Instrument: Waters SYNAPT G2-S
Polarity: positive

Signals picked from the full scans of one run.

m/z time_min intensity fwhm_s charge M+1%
250.143 0.78 1.8e3 5 - -
226.143 0.78 1.8e3 4 - -
227.139 0.78 1.8e3 6 - -
133.101 0.78 1.8e3 4 - -
290.138 0.78 1.8e3 5 - -
137.096 0.78 1.7e3 3 - -
266.136 0.80 2.8e3 12 - -
239.138 0.80 2.6e3 7 - -
231.139 0.80 2.6e3 4 - -
402.283 0.80 2.1e3 4 - -
310.161 0.81 1.4e4 4 1 14
252.158 0.81 4.9e3 6 - -
278.136 0.81 4.1e3 5 - -
270.168 0.81 4.0e3 5 - -
398.252 0.81 3.1e3 5 - -
345.187 0.81 2.3e3 4 - -
223.105 0.81 1.9e3 8 - -
188.073 0.84 2.7e4 5 1 8
142.068 0.84 2.6e3 5 - -
166.122 0.84 1.8e3 11 - -
332.330 0.86 2.2e4 8 1 23
360.361 0.86 1.7e4 8 1 25
153.065 0.86 8.3e3 11 1 10
154.049 0.86 4.7e3 10 - -
211.118 0.86 4.1e3 34 - -
264.120 0.86 3.3e3 7 - -
281.149 0.86 2.0e3 7 - -
303.130 0.86 1.8e3 6 - -
136.039 0.88 1.9e4 16 1 8
131.049 0.89 3.5e3 7 - -
308.145 0.89 1.9e3 7 - -
103.054 0.91 2.6e3 6 1 12
374.252 0.93 7.9e3 8 1 24
292.151 0.93 1.8e3 17 - -
270.169 0.95 4.2e3 13 1 23
834.236 1.01 2.7e3 16 - -
142.086 1.01 1.9e3 15 - -
611.181 1.01 1.8e3 14 - -
758.218 1.03 6.7e3 14 1 67
684.199 1.03 6.3e3 13 1 70
181.097 1.03 2.2e3 16 - -
218.076 1.03 1.8e3 15 - -
486.501 1.05 3.8e3 14 - -
297.143 1.05 1.9e3 10 1 18
234.049 1.05 1.9e3 18 - -
514.532 1.07 6.0e3 13 1 43
458.470 1.07 6.0e3 9 1 36
610.181 1.07 3.5e3 15 - -
140.070 1.08 2.3e3 32 1 13
298.095 1.11 2.1e3 7 - -
154.086 1.11 2.1e3 21 1 16
167.092 1.13 8.8e3 25 - -
175.047 1.13 2.4e3 7 - -
289.115 1.13 1.9e3 19 1 16
150.054 1.15 5.9e3 11 - -
319.125 1.15 2.5e3 18 - -
223.104 1.15 2.0e3 10 - -
140.081 1.18 4.0e3 37 1 11
250.023 1.18 2.9e3 17 1 18
281.992 1.20 2.2e3 13 1 15
182.079 1.20 2.1e3 12 - -
228.122 1.20 2.1e3 27 1 19
172.040 1.21 2.3e3 16 - -
317.037 1.27 1.9e3 9 1 17
139.097 1.32 2.2e3 25 - -
194.117 1.35 2.1e3 5 - -
267.076 1.38 2.1e3 7 - -
235.118 1.40 5.8e3 8 1 16
197.128 1.40 5.7e3 6 1 11
246.133 1.40 4.8e3 26 - -
321.058 1.40 4.2e3 12 1 23
269.992 1.40 2.9e3 12 1 15
284.109 1.40 2.1e3 21 1 26
305.087 1.40 1.8e3 13 - -
154.097 1.41 9.8e3 7 1 8
299.951 1.41 5.5e3 15 1 9
121.065 1.41 3.8e3 4 - -
327.046 1.41 2.6e3 11 1 13
324.058 1.41 2.2e3 12 - -
136.086 1.41 2.0e3 6 - -
112.086 1.41 1.9e3 8 - -
283.978 1.43 3.1e3 20 - -
311.072 1.43 2.9e3 10 1 17
252.120 1.43 2.7e3 20 1 30
262.023 1.43 2.4e3 13 - -
216.063 1.43 1.9e3 11 - -
282.118 1.45 7.5e3 10 1 17
150.077 1.45 4.3e3 10 1 8
208.094 1.45 3.7e3 7 - -
246.022 1.45 3.2e3 14 1 12
136.061 1.47 6.6e3 17 1 10
372.236 1.47 2.0e3 11 - -
246.049 1.47 1.9e3 20 - -
304.299 1.48 5.6e3 78 - -
184.096 1.48 5.4e3 9 1 13
284.330 1.48 2.8e3 36 1 25
332.330 1.50 1.3e5 74 1 21
360.361 1.50 8.2e4 74 1 23
268.103 1.50 3.9e3 34 1 19
238.191 1.50 1.9e3 3 - -
